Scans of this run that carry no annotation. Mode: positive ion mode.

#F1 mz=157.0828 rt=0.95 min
picco 95.0878: 52; picco 97.0930: 18; picco 106.9903: 41; picco 122.9704: 17; picco 139.0766: 100; picco 141.0898: 26

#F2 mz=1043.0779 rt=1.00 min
picco 122.0817: 100; picco 298.0723: 18; picco 313.1188: 18; picco 335.2137: 16; picco 546.6521: 15; picco 704.3102: 10; picco 705.0121: 14; picco 726.9055: 13; picco 826.7991: 11; picco 920.0272: 19; picco 922.0060: 11; picco 923.0446: 17; picco 934.9446: 11; picco 944.0236: 14

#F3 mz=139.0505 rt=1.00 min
picco 84.9598: 92; picco 98.0610: 65; picco 98.9528: 65; picco 102.9684: 69; picco 103.0120: 83; picco 120.9777: 62; picco 121.0383: 83; picco 121.0576: 38; picco 139.0530: 100

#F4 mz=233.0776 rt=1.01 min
picco 141.0543: 31; picco 161.0614: 50; picco 164.0191: 47; picco 173.0850: 43; picco 180.1118: 52; picco 192.1413: 39; picco 192.9633: 45; picco 197.1725: 81; picco 210.9578: 57; picco 215.0574: 40; picco 216.1491: 50; picco 217.1071: 58; picco 217.1322: 47; picco 233.0772: 100

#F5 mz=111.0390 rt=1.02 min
picco 87.0015: 38; picco 88.0225: 100; picco 90.0068: 47; picco 99.0103: 59

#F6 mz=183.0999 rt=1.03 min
picco 97.9697: 31; picco 99.9462: 28; picco 113.9629: 29; picco 118.8500: 32; picco 125.0336: 31; picco 125.9935: 32; picco 132.9829: 30; picco 137.0832: 43; picco 138.0672: 39; picco 141.9592: 92; picco 143.9949: 38; picco 159.9682: 82; picco 159.9890: 34; picco 183.0993: 100

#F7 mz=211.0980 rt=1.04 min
picco 87.0368: 31; picco 95.0161: 55; picco 105.0295: 27; picco 123.0387: 40; picco 125.9823: 58; picco 149.0613: 100; picco 164.9345: 42; picco 175.0943: 30; picco 193.1292: 37; picco 194.9458: 23; picco 195.1290: 34; picco 211.0967: 79

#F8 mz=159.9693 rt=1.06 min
picco 97.0676: 25; picco 97.9706: 21; picco 113.9620: 21; picco 128.9381: 18; picco 131.9716: 20; picco 133.8739: 19; picco 141.0922: 19; picco 141.9578: 18; picco 143.0708: 18; picco 147.0501: 21; picco 159.9709: 100

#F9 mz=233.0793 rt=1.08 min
picco 138.8461: 56; picco 174.0830: 40; picco 199.0978: 46; picco 199.1231: 48; picco 205.0547: 36; picco 209.9803: 28; picco 213.9745: 27; picco 217.1074: 33; picco 225.1166: 37; picco 233.0787: 100

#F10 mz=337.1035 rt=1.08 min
picco 121.0687: 30; picco 139.1649: 43; picco 178.0078: 25; picco 184.1038: 26; picco 225.0987: 26; picco 238.0636: 24; picco 253.0805: 36; picco 267.9902: 17; picco 335.1924: 23; picco 337.1021: 100

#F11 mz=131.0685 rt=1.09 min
picco 98.0100: 89; picco 109.0316: 56; picco 111.0440: 100; picco 113.0576: 92; picco 113.9643: 70

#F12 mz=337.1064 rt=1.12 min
picco 115.0043: 24; picco 160.9831: 19; picco 204.0225: 18; picco 219.2082: 19; picco 223.0927: 76; picco 232.9230: 19; picco 259.0160: 44; picco 272.0438: 41; picco 274.8709: 27; picco 295.2921: 22; picco 301.2074: 26; picco 317.2623: 21; picco 319.2838: 18; picco 337.1022: 100

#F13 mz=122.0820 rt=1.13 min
picco 88.0220: 100; picco 94.9482: 19; picco 97.0292: 90; picco 102.0298: 99; picco 111.0396: 60; picco 122.0856: 92

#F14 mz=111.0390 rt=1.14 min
picco 87.0033: 93; picco 88.0227: 100; picco 97.0225: 24; picco 99.0103: 49; picco 103.0827: 25; picco 109.0294: 33; picco 109.1416: 49; picco 111.0355: 66

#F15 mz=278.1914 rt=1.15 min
picco 99.0459: 79; picco 117.0665: 69; picco 132.0651: 100; picco 207.1151: 70; picco 213.0796: 71; picco 218.1147: 86; picco 219.1111: 81; picco 225.0717: 91; picco 235.1340: 64; picco 251.0824: 69; picco 254.0617: 69; picco 259.0992: 76; picco 261.0388: 71; picco 261.2444: 76

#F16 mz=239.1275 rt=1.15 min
picco 129.0735: 81; picco 163.0705: 100; picco 163.8740: 17; picco 176.0398: 21; picco 199.0977: 76; picco 205.0176: 72; picco 214.9466: 64; picco 221.0812: 76; picco 234.0075: 76

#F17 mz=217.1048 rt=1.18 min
picco 99.0439: 12; picco 107.8887: 21; picco 161.0689: 22; picco 171.1368: 18; picco 173.0851: 22; picco 177.9546: 18; picco 181.0896: 17; picco 181.1217: 18; picco 183.1043: 42; picco 184.0605: 24; picco 184.0919: 27; picco 201.0463: 18; picco 201.1140: 12; picco 217.1063: 100

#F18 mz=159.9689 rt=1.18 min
picco 90.9789: 27; picco 97.9705: 43; picco 100.0361: 42; picco 113.0619: 26; picco 115.9764: 37; picco 123.0824: 38; picco 125.9800: 13; picco 131.9783: 41; picco 141.0661: 31; picco 141.0921: 38; picco 141.9595: 25; picco 145.0894: 47; picco 159.9671: 100

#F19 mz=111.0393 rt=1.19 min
picco 87.0033: 100; picco 88.0256: 94; picco 97.0264: 60; picco 99.0136: 34; picco 107.0849: 46; picco 108.9527: 80

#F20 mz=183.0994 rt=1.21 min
picco 95.0529: 19; picco 97.9671: 22; picco 108.0974: 19; picco 111.0963: 28; picco 112.9647: 19; picco 113.9621: 20; picco 114.9532: 20; picco 123.0453: 21; picco 155.1078: 23; picco 159.9684: 51; picco 166.0929: 18; picco 177.9494: 21; picco 177.9812: 26; picco 183.1018: 100

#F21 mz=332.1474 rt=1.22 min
picco 97.0636: 34; picco 112.0496: 27; picco 149.0606: 100; picco 161.0311: 31; picco 208.9961: 24; picco 225.2208: 20; picco 295.2306: 29; picco 297.1740: 25; picco 305.0805: 18; picco 315.1273: 31

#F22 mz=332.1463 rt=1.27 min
picco 135.0008: 16; picco 143.1086: 19; picco 148.9435: 16; picco 149.0590: 100; picco 150.0592: 20; picco 172.2203: 8; picco 203.1459: 25; picco 215.0689: 18; picco 228.9503: 23; picco 229.1850: 19; picco 274.0639: 18; picco 296.1569: 18; picco 305.0213: 12; picco 309.1144: 9

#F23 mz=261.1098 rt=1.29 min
picco 80.9452: 19; picco 97.0635: 36; picco 120.1167: 20; picco 163.1037: 30; picco 163.1215: 35; picco 169.0858: 37; picco 175.0388: 25; picco 201.1336: 43; picco 207.1407: 29; picco 221.0722: 26; picco 243.1294: 28; picco 244.1161: 32; picco 253.1150: 23; picco 261.1092: 100

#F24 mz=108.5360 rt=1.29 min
picco 81.5168: 67; picco 90.9485: 52; picco 98.5092: 100

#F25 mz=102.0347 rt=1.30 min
picco 84.9590: 39; picco 88.0243: 81; picco 97.0252: 100

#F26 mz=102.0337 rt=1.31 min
picco 79.0209: 100; picco 84.9627: 44; picco 88.0235: 99; picco 97.0283: 27

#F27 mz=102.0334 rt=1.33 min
picco 77.0128: 86; picco 87.9665: 71; picco 88.0224: 100; picco 97.0283: 100

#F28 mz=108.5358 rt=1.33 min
picco 90.9447: 15; picco 97.5008: 34; picco 97.6323: 28; picco 98.5089: 100; picco 100.2205: 20

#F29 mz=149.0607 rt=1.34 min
picco 89.9370: 51; picco 105.0334: 69; picco 147.1125: 31; picco 149.0611: 100

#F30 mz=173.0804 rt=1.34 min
picco 99.0062: 35; picco 110.1052: 27; picco 114.0904: 43; picco 131.9325: 52; picco 132.0010: 47; picco 137.0993: 16; picco 139.0802: 54; picco 140.0384: 61; picco 144.9648: 44; picco 155.1070: 100; picco 155.1300: 35; picco 158.1155: 31

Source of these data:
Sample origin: Homo sapiens
Mass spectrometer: maXis
Study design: Skin swabs from a single volunteer were collected at psoriasis lesions and at nearby healthy skin to compare skin metabolites. The design is a pilot observational comparison of lesional versus healthy skin, with blanks and empty swabs.
Method: C18 reverse phase, ESI positive, maXis
Material: skin swab
Clinical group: healthy
Extract: ethanol-water (1:1)
Dataset: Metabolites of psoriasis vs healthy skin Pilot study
